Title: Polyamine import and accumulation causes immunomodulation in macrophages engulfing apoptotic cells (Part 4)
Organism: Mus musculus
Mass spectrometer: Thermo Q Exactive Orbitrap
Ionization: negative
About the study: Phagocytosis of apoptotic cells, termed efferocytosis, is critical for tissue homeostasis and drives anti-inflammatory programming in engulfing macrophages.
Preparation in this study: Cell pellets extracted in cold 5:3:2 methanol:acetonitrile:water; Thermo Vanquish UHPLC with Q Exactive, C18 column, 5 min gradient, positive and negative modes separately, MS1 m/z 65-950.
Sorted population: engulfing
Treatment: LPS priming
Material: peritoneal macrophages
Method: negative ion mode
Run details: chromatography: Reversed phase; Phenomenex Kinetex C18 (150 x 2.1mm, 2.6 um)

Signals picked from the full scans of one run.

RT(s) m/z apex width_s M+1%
94 126.934 6.4e3 6 -
94 135.893 3.1e4 15 -
94 159.040 7.6e3 14 -
94 344.978 5.2e3 4 -
95 85.998 1.4e4 46 -
95 137.890 9.6e3 16 -
95 118.028 7.3e3 10 -
95 180.040 6.9e3 5 -
96 118.965 3.9e4 18 -
96 214.948 1.9e4 15 -
96 132.980 1.4e4 18 -
96 216.853 7.4e3 16 -
96 112.022 7.3e3 7 -
96 156.997 6.3e3 5 -
96 86.006 6.2e3 5 -
96 71.049 5.2e3 4 -
96 174.991 3.2e4 20 -
96 99.924 1.9e4 41 -
96 89.994 1.4e4 41 -
96 151.039 8.7e3 8 -
96 101.982 8.6e3 4 -
96 130.094 7.6e3 8 -
96 199.097 7.0e3 6 -
96 191.056 6.9e3 4 -
96 85.993 5.1e3 5 -
97 145.050 1.6e4 10 -
97 109.035 5.5e3 7 -
98 136.931 9.3e3 14 -
98 160.975 7.0e4 22 -
98 90.018 5.0e4 44 -
98 73.039 2.7e4 60 -
98 131.033 2.3e4 28 -
98 222.955 1.2e4 12 -
98 190.928 1.1e4 12 -
98 189.974 1.0e4 8 -
98 178.942 9.9e3 16 -
98 192.964 9.1e3 8 -
98 90.932 6.9e3 5 -
98 212.910 5.7e3 4 -
98 116.985 5.6e3 3 -
99 76.986 7.9e4 44 -
99 146.964 3.0e4 22 -
99 164.926 1.6e4 7 -
99 116.932 1.4e4 13 -
99 218.005 1.3e4 14 -
99 119.945 1.2e4 34 -
99 207.941 1.1e4 10 -
99 76.010 8.5e3 28 -
99 157.024 7.1e3 12 -
99 213.185 7.0e3 6 -
99 72.992 1.4e5 50 -
99 116.923 1.9e4 9 -
99 130.982 1.1e4 8 -
99 144.998 8.8e3 8 -
99 105.029 7.4e3 7 -
99 160.938 1.2e4 10 -
99 163.951 8.4e3 12 -
99 118.917 7.4e3 9 -
100 217.002 1.9e5 12 -
100 174.955 1.6e5 11 -
100 146.960 9.5e4 14 -
100 221.957 2.2e4 12 -
100 177.967 1.5e4 12 -
100 101.979 9.8e3 28 -
100 197.962 9.2e3 5 -
100 280.920 8.4e3 10 -
100 159.938 8.4e3 12 -
100 106.927 7.4e3 4 -
100 172.993 3.9e4 10 -
100 256.959 3.8e4 9 -
100 220.959 2.7e4 12 -
100 270.974 2.6e4 12 -
100 284.990 2.2e4 10 -
100 106.013 1.9e4 47 -
100 117.029 1.8e4 50 -
100 206.943 1.6e4 11 -
100 203.990 1.4e4 11 -
100 129.037 1.0e4 42 -
100 240.981 8.4e3 3 -
100 145.024 7.6e3 7 -
101 158.977 2.6e4 11 -
101 242.943 2.6e4 8 -
101 236.971 2.1e4 15 -
101 282.935 1.2e4 7 -
101 242.979 8.7e3 27 -
102 220.965 8.9e4 6 -
102 288.953 5.9e4 5 -
102 187.991 3.5e4 5 -
102 145.086 2.2e4 18 -
102 356.940 1.9e4 4 -
102 129.974 1.7e4 5 -
102 299.006 1.4e4 5 -
102 324.946 1.1e4 5 -
102 129.969 9.8e3 37 -
102 150.997 2.0e5 1 -
102 248.960 1.9e5 6 -
102 229.018 1.7e5 4 -
102 85.028 1.6e5 3 -
102 108.019 1.3e5 59 -
102 183.102 4.0e4 2 -
102 302.969 3.3e4 4 -
102 354.924 2.3e4 4 -
102 398.950 2.3e4 4 -
102 165.018 2.0e4 2 -
102 358.994 1.8e4 4 -
102 346.937 1.8e4 2 -
102 412.966 1.4e4 2 -
102 236.939 1.3e4 2 -
102 316.984 1.1e4 3 -
102 117.033 1.1e4 35 -
102 278.924 1.0e4 4 -
102 93.989 9.4e3 3 -
102 154.989 8.2e3 13 -
103 194.988 1.8e5 8 -
103 143.070 1.3e5 27 -
103 159.101 9.0e4 2 -
103 186.112 4.1e4 1 -
103 96.019 2.3e4 62 -
103 141.021 2.2e4 3 -
103 384.935 2.1e4 5 -
103 264.934 1.9e4 4 -
103 90.026 1.2e4 12 -
103 306.919 1.0e4 2 -
103 180.972 1.9e5 9 -
103 168.988 1.3e5 1 -
103 128.003 1.1e5 10 -
103 209.003 1.0e5 8 -
103 101.034 9.3e4 67 -
103 256.155 8.9e4 2 -
103 223.019 8.5e4 6 -
103 110.999 7.6e4 3 -
103 330.963 6.9e4 4 -
103 229.144 5.4e4 2 -
103 126.029 4.9e4 14 -
103 291.007 4.3e4 5 -
103 129.004 3.2e4 9 -
103 143.020 3.1e4 9 -
103 169.086 2.2e4 3 -
103 213.112 1.9e4 2 -
103 305.023 1.7e4 4 -
103 209.028 1.5e4 4 -
103 304.927 1.3e4 2 -
103 332.921 1.2e4 2 -
103 157.086 1.3e5 5 -
103 156.990 1.2e5 7 -
103 142.974 7.7e4 9 -
103 276.991 7.4e4 5 -
103 316.947 6.8e4 5 -
103 238.989 5.6e4 4 -
103 131.989 3.2e4 2 -
103 126.995 2.8e4 9 -
103 89.034 2.0e4 45 -
103 238.931 1.9e4 5 -
104 125.034 1.6e5 64 -
104 180.988 1.4e5 2 -
104 173.117 1.0e5 3 -
104 227.128 2.6e4 3 -
104 117.002 2.5e4 25 -
104 178.992 2.4e4 4 -
104 115.989 2.3e4 27 -
104 262.976 1.7e5 5 -
104 234.064 1.7e5 2 -
104 128.958 9.4e4 10 -
104 315.181 8.3e4 1 -
104 172.097 7.1e4 35 -
104 187.133 6.2e4 3 -
104 239.128 3.6e4 2 -
104 167.019 3.4e4 2 -
104 193.089 2.9e4 2 -
104 182.056 1.6e4 12 -
104 158.938 1.6e4 31 -
104 142.061 1.2e4 4 -
105 101.059 1.6e5 77 -
105 155.000 1.2e5 62 -
105 294.982 1.1e5 2 -
105 100.039 1.0e5 52 -
105 227.041 1.0e5 3 -
105 230.985 9.4e4 2 -
105 115.919 8.0e4 59 -
105 104.952 7.1e4 9 -
105 247.072 6.6e4 2 -
105 213.025 5.3e4 3 -
105 127.075 3.7e4 6 -
105 127.111 3.3e4 2 -
105 127.005 2.3e4 10 -
105 219.175 1.6e4 2 -
105 87.018 1.7e5 61 -
105 497.167 1.6e5 2 -
105 312.972 1.4e5 2 -
105 268.983 1.3e5 2 -
105 252.073 7.2e4 2 -
105 235.100 6.1e4 5 -
105 127.039 5.9e4 35 -
105 519.148 4.8e4 2 -
105 112.014 4.5e4 6 -
105 184.915 4.2e4 10 -
105 124.039 3.5e4 19 -
105 118.968 2.2e4 7 -
105 168.040 1.9e4 13 -
105 153.054 1.6e4 2 -
105 139.039 1.4e4 5 -
105 144.110 1.3e4 6 -
105 255.087 1.4e5 2 -
105 236.979 9.2e4 2 -
105 128.070 9.1e4 49 -
105 344.979 5.2e4 2 -
105 285.125 4.1e4 2 -
105 197.042 2.1e4 10 -
105 127.025 2.1e4 3 -
105 235.082 1.6e4 2 -
105 114.029 1.5e4 8 -
105 140.070 1.5e4 8 -
105 174.066 1.5e4 4 -
105 170.943 1.4e4 6 -
106 157.068 1.1e5 4 18
106 88.002 7.8e4 60 -
106 152.045 6.4e4 15 -
106 179.056 4.2e4 11 -
106 151.050 4.2e4 14 -
106 161.063 4.0e4 3 -
106 111.030 2.8e4 3 -
106 139.061 1.9e4 11 -
106 88.986 1.8e4 4 -
106 144.029 1.8e4 26 -
106 177.040 1.5e4 3 -
106 156.040 1.5e4 13 -
106 253.111 1.4e4 2 -
106 448.306 1.2e5 2 26
106 118.925 8.5e4 10 -
106 498.289 5.1e4 2 -
106 130.058 4.9e4 45 -
106 262.095 2.8e4 2 -
106 221.085 2.5e4 7 -
106 152.082 1.9e4 10 -
106 102.029 1.5e4 7 -
106 168.077 1.2e4 4 -
106 318.979 1.8e5 1 -
106 116.933 1.6e5 5 -
106 175.078 1.4e5 4 17
106 130.050 7.7e4 50 -
106 249.153 4.8e4 1 -
106 375.052 4.8e4 5 -
106 342.134 4.7e4 1 -
106 112.980 4.1e4 15 -
106 153.066 3.3e4 12 -
106 354.134 3.2e4 1 -
106 94.028 2.9e4 14 -
106 116.923 2.6e4 10 -
106 267.160 2.5e4 1 -
106 154.995 2.4e4 11 -
106 327.163 2.0e4 3 -
106 170.978 1.9e4 6 -
106 188.057 1.8e4 3 -
107 111.019 1.4e5 68 -
107 100.002 1.4e5 60 -
107 254.176 1.2e5 1 -
107 93.000 8.2e4 9 -
107 139.050 7.8e4 14 -
107 164.045 6.9e4 12 -
107 115.005 6.5e4 63 -
107 110.071 5.7e4 10 -
107 108.044 5.2e4 5 -
107 115.013 5.2e4 57 -
107 157.061 4.9e4 17 -
107 283.110 4.8e4 1 -
107 394.975 3.8e4 2 -
107 122.023 3.7e4 25 -
107 177.094 3.6e4 4 -
107 201.112 3.4e4 3 -
107 193.072 3.3e4 11 -
107 261.059 2.7e4 6 -
107 136.039 2.4e4 10 -
107 87.027 2.2e4 63 -
107 125.898 2.1e4 6 -
107 154.050 2.1e4 8 -
107 137.054 1.9e4 11 -
107 80.964 1.8e4 14 -
107 237.061 1.8e4 4 -
107 201.077 1.6e4 8 -
107 132.922 1.4e4 5 -
107 135.011 1.4e4 5 -
107 158.125 1.4e4 2 -
107 131.043 1.3e4 4 -
107 127.004 1.3e4 10 -
107 91.002 1.7e5 15 -
107 96.008 1.4e5 64 -
107 310.163 1.4e5 1 -
107 143.045 6.2e4 18 -
107 635.283 6.2e4 1 -
107 178.061 4.8e4 12 -
107 482.261 4.3e4 1 -
107 663.291 4.2e4 2 -
107 113.059 3.3e4 30 -
107 237.116 3.2e4 6 -
107 253.144 3.0e4 1 -
107 144.040 2.9e4 10 -
107 171.076 2.6e4 14 -
107 343.141 2.3e4 1 -
107 122.071 2.1e4 7 -
107 112.979 1.9e4 10 -
107 149.054 1.7e4 5 -
108 353.070 1.7e5 7 19
108 363.060 8.9e4 3 23
108 301.041 7.3e4 3 -
108 201.149 4.2e4 4 -
108 131.070 4.1e4 29 -
108 126.018 3.7e4 28 -
108 144.922 3.6e4 18 -
108 116.042 3.2e4 23 -
108 341.179 2.8e4 3 -
108 162.055 2.5e4 58 -
108 84.021 2.5e4 19 -
108 192.077 2.4e4 14 -
108 343.099 2.3e4 6 -
108 152.001 2.3e4 19 -
108 381.047 2.2e4 4 -
108 194.905 2.2e4 9 -
108 389.068 2.1e4 4 -
108 209.084 2.0e4 4 -
108 158.046 2.0e4 10 -
108 216.088 1.9e4 7 -
108 200.093 1.8e4 6 -
108 183.026 1.8e4 7 -
108 163.078 1.7e4 4 -
108 174.077 1.7e4 6 -
108 162.030 1.6e4 10 -
108 176.045 1.6e4 10 -
108 135.038 1.4e4 12 -
108 156.065 1.7e5 23 -
108 307.065 1.6e5 6 -
108 368.976 1.5e5 1 -
108 150.066 1.5e5 20 -
108 443.141 1.3e5 4 30
108 112.039 1.1e5 23 -
108 144.065 1.1e5 55 -
108 137.034 9.7e4 14 -
108 300.043 9.5e4 4 -
108 367.031 7.9e4 3 -
108 377.021 6.3e4 4 -
108 377.076 6.2e4 4 -
108 321.080 6.1e4 6 -
108 223.100 6.0e4 4 -
108 135.055 4.9e4 11 -
108 112.981 4.2e4 13 -
108 166.061 4.0e4 13 -
108 281.121 3.8e4 2 -
108 152.967 3.7e4 7 -
108 76.968 3.3e4 6 -
108 276.053 3.2e4 6 -
108 139.075 3.1e4 1 -
108 381.101 3.1e4 6 -
108 327.093 2.6e4 4 -
108 297.064 2.5e4 7 -
108 153.029 2.3e4 15 -
108 282.083 2.1e4 4 -
108 353.031 2.1e4 2 -
108 137.071 2.1e4 11 -
108 222.066 2.0e4 2 -
108 184.062 2.0e4 8 -
108 155.081 1.9e4 4 -
108 128.045 1.7e4 5 -
108 223.063 1.6e4 4 -
108 227.164 1.6e4 3 -
108 339.002 1.5e4 2 -
108 73.028 1.6e5 69 -
108 146.023 9.1e4 5 -
108 127.050 7.1e4 25 -
108 116.070 6.2e4 41 -
108 281.088 4.1e4 6 -
108 135.019 4.0e4 12 -
108 154.061 3.9e4 63 -
108 98.043 3.8e4 14 -
108 190.072 2.4e4 11 -
108 126.066 1.6e4 9 -
108 219.088 1.6e4 3 -
108 129.969 1.6e4 7 -
108 355.125 1.5e4 3 -
108 140.070 1.5e4 8 -
108 71.271 1.4e4 3 -
109 277.051 1.3e5 6 -
109 267.072 7.7e4 6 -
109 295.137 7.3e4 2 -
109 367.086 5.0e4 6 -
109 155.045 3.8e4 18 -
109 193.008 2.9e4 26 -
109 99.027 2.2e4 62 -
109 88.039 2.1e4 27 -
109 174.066 1.7e4 3 -
109 168.077 1.3e4 2 -
109 111.055 5.7e4 17 -
109 127.013 4.7e4 24 -
109 242.078 3.1e4 5 -
109 112.988 3.1e4 7 -
109 106.043 2.2e4 6 -
109 309.170 1.1e5 2 -
109 283.137 7.5e4 2 -
109 251.132 4.3e4 1 -
109 257.176 3.4e4 2 -
109 140.034 3.1e4 23 -
109 180.077 2.5e4 13 -
